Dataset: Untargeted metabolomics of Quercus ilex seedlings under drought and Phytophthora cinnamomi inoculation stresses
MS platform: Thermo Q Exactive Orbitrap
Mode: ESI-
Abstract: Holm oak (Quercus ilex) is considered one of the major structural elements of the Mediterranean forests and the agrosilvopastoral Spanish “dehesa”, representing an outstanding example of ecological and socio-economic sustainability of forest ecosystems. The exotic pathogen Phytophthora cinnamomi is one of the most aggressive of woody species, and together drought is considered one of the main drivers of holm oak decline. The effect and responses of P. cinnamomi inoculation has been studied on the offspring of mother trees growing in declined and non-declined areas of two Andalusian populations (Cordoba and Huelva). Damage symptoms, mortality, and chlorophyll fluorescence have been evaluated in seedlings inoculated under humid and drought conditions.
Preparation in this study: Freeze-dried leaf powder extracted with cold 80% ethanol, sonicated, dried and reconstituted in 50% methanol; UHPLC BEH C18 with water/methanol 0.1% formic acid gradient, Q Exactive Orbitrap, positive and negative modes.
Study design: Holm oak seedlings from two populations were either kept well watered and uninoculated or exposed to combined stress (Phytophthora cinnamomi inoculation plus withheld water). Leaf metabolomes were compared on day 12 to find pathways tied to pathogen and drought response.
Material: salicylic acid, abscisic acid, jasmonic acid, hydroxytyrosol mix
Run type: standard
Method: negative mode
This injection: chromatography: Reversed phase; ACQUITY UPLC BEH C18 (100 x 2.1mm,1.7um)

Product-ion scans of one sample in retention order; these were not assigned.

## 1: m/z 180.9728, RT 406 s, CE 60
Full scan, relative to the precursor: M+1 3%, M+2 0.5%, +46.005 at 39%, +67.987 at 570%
68.9958 999
78.9591 44
86.9864 227
92.9199 32
112.9856 407

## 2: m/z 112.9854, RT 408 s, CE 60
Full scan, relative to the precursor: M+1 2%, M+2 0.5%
68.9958 999

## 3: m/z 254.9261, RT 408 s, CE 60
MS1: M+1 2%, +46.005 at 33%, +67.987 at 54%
78.9591 999
186.9390 308

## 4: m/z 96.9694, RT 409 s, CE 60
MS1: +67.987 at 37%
78.9590 999
96.9696 92

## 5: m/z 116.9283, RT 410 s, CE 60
99.9258 877
116.9285 999

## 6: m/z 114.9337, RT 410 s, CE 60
68.9958 999
69.9991 40
97.9313 238
114.9340 251

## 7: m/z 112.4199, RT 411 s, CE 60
68.9957 999

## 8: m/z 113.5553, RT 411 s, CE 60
68.9958 999
69.9991 894

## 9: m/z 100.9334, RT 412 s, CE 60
83.9309 151
100.9336 999

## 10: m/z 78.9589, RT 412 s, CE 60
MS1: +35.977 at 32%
62.9641 8
78.9591 999

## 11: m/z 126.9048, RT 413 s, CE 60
54.3969 11
65.7724 12
93.5916 13
123.0918 13
126.9050 999

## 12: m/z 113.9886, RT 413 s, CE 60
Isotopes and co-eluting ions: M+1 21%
68.9958 999
69.9991 944
113.9889 52

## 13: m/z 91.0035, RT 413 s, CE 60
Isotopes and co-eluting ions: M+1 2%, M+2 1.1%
60.4281 954
62.0594 999

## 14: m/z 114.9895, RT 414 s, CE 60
68.9958 999
97.9314 230
114.9898 31

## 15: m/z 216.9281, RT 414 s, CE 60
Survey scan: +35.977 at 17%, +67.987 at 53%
78.9591 999
96.9696 457

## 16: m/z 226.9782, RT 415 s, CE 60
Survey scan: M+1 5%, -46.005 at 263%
62.9641 30
68.9958 999
78.9591 715
102.9888 103
112.9856 295
130.9837 117
136.9322 288
158.9787 48
164.9271 129
180.9221 137

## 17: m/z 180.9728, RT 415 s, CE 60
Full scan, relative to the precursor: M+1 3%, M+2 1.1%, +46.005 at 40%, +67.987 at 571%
68.9958 999
78.9591 36
86.9864 225
92.9200 38
112.9856 417

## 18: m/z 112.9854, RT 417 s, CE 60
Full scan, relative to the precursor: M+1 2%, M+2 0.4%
68.9958 999

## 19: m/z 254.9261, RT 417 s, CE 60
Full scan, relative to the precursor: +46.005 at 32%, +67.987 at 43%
78.9590 999
186.9392 301

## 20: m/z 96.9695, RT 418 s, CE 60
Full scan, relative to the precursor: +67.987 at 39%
78.9590 999
96.9696 91

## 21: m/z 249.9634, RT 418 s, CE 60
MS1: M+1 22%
58.9914 79
60.9872 265
61.9882 31
68.9958 999
69.9991 337
78.9589 46
112.9856 493
113.9890 433
154.9738 219
155.9772 178

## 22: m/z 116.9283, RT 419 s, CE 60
99.9258 908
116.9286 999

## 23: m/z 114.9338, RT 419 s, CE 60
68.9958 999
69.9991 35
97.9313 232
114.9340 284

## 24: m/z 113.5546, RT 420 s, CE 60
68.9958 999
69.9991 943

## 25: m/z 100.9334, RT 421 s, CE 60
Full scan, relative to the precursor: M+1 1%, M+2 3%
83.9309 153
100.9336 999

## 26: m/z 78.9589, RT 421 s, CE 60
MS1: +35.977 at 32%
62.9642 8
78.9591 999

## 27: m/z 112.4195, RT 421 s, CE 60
68.9957 999

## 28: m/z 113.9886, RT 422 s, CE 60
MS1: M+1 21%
68.9958 999
69.9991 959
113.9889 54

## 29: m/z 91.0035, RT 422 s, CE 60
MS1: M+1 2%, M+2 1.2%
59.0959 883
62.5122 854
68.7887 927
89.1909 999

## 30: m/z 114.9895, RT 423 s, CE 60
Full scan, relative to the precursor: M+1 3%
68.9958 999
69.9990 30
97.9314 219

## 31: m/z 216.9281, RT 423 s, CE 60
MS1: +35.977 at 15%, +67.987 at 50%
78.9591 999
96.9696 451

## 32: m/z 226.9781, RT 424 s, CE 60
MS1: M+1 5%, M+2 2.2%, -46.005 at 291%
62.9641 37
68.9958 999
78.9590 754
86.9938 32
102.9888 107
112.9856 318
130.9836 98
136.9321 253
158.9787 48
164.9273 132
180.9222 104

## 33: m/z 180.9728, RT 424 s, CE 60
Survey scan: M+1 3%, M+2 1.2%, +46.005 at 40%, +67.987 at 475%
68.9958 999
78.9591 41
86.9864 244
92.9200 37
112.9856 454

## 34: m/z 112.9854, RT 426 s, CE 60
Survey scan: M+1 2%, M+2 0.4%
68.9957 999

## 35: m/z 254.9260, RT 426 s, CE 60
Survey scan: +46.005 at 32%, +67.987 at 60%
78.9590 999
186.9391 227

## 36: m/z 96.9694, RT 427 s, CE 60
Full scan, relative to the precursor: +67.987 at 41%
78.9590 999
96.9696 93

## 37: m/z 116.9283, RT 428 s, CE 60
99.9258 897
116.9286 999

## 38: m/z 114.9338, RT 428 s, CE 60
68.9958 999
69.9992 35
97.9313 223
114.9341 255

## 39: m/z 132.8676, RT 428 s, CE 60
78.9592 294
96.9697 211
99.9260 121
100.9335 250
101.9241 67
102.9319 438
115.9206 534
117.9191 199
132.8679 999

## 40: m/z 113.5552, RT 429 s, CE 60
68.9958 999
69.9991 921

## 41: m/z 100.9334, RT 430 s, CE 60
83.9309 162
100.9336 999

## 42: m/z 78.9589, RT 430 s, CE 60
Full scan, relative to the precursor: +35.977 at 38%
62.9641 7
78.9591 999

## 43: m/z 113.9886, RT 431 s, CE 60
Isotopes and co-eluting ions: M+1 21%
68.9958 999
69.9991 939
113.9888 52

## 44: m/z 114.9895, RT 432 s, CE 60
68.9958 999
97.9313 238

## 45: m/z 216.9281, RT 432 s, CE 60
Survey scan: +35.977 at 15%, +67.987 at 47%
78.9591 999
96.9696 410

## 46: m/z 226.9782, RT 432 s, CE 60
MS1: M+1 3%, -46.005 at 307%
68.9958 999
78.9590 789
102.9887 117
112.9856 318
130.9836 140
136.9321 306
158.9783 44
164.9271 147
180.9222 124

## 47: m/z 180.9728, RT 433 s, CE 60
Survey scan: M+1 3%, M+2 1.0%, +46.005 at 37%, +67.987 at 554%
68.9958 999
78.9592 40
86.9864 230
92.9201 33
112.9856 440

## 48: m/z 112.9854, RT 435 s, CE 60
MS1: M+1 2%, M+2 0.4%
68.9958 999

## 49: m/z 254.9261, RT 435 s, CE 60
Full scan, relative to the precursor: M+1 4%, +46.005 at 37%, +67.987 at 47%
59.0139 141
78.9591 999
186.9391 253
209.1187 35

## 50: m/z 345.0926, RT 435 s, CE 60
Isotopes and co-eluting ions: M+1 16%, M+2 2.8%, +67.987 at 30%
59.0139 852
68.9958 251
78.9592 36
112.9856 155
209.1183 999
231.1003 55
251.1065 45
277.1055 97

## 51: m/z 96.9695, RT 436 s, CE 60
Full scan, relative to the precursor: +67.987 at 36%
78.9590 999
96.9696 87

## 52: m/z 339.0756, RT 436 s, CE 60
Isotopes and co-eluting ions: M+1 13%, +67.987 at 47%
56.9096 64
59.0139 563
78.9590 310
80.0268 273
99.9260 90
120.0907 72
123.0508 74
132.9820 475
160.9766 446
195.1648 84
209.1177 116
224.0005 331
251.0609 92
265.0769 217
293.0716 999
339.0757 168

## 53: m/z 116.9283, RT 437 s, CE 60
99.9258 872
116.9286 999

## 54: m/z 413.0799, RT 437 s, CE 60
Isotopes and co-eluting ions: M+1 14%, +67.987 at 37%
53.9875 64
59.0139 999
68.9957 122
78.9590 160
112.9855 259
137.9491 84
147.1173 96
193.9514 88
203.2168 94
209.1181 806
210.9673 91
277.1054 244

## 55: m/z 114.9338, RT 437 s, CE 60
68.9958 999
97.9313 252
114.9340 276

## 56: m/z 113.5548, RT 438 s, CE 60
68.9958 999
69.9991 922

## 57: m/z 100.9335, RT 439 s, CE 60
83.9309 157
100.9336 999

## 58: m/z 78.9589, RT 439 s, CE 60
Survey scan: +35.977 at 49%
62.9641 6
78.9591 999

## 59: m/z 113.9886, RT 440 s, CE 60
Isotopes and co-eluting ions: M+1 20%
68.9958 999
69.9991 941
113.9889 47

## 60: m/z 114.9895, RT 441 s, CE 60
68.9958 999
97.9313 228

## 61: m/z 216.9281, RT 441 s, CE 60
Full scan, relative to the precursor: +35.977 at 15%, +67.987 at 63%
78.9591 999
96.9696 426

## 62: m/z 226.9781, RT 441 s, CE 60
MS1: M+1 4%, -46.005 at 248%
62.9641 39
68.9958 999
78.9591 804
102.9888 136
112.9857 323
130.9836 137
136.9322 267
158.9784 52
164.9272 124
180.9222 125

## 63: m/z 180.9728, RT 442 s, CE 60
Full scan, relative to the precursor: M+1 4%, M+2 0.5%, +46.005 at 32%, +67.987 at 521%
68.9958 999
78.9591 31
86.9863 230
112.9856 436

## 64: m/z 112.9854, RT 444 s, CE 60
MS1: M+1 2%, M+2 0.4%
68.9958 999

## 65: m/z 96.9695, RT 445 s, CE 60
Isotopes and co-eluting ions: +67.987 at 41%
78.9590 999
96.9696 92

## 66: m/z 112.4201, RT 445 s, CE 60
68.9957 999

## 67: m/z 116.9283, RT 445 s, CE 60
99.9258 854
116.9285 999

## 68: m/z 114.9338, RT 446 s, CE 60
68.9958 999
97.9313 236
114.9341 258

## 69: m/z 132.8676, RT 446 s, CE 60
54.0020 22
67.9367 25
71.0136 33
78.9591 178
96.9697 146
99.9258 120
100.9337 292
101.9243 53
101.9335 37
102.9320 488
102.9381 85
104.9860 28
115.0033 28
115.9207 617
117.9191 132
132.8678 999

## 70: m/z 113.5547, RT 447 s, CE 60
68.9958 999
69.9991 918

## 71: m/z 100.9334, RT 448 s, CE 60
83.9309 173
100.9336 999

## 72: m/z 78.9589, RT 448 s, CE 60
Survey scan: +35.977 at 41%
62.9641 7
78.9591 999

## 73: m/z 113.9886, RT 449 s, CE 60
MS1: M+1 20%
68.9958 999
69.9991 965
113.9889 51

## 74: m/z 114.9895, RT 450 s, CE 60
68.9958 999
69.9991 36
97.9313 218
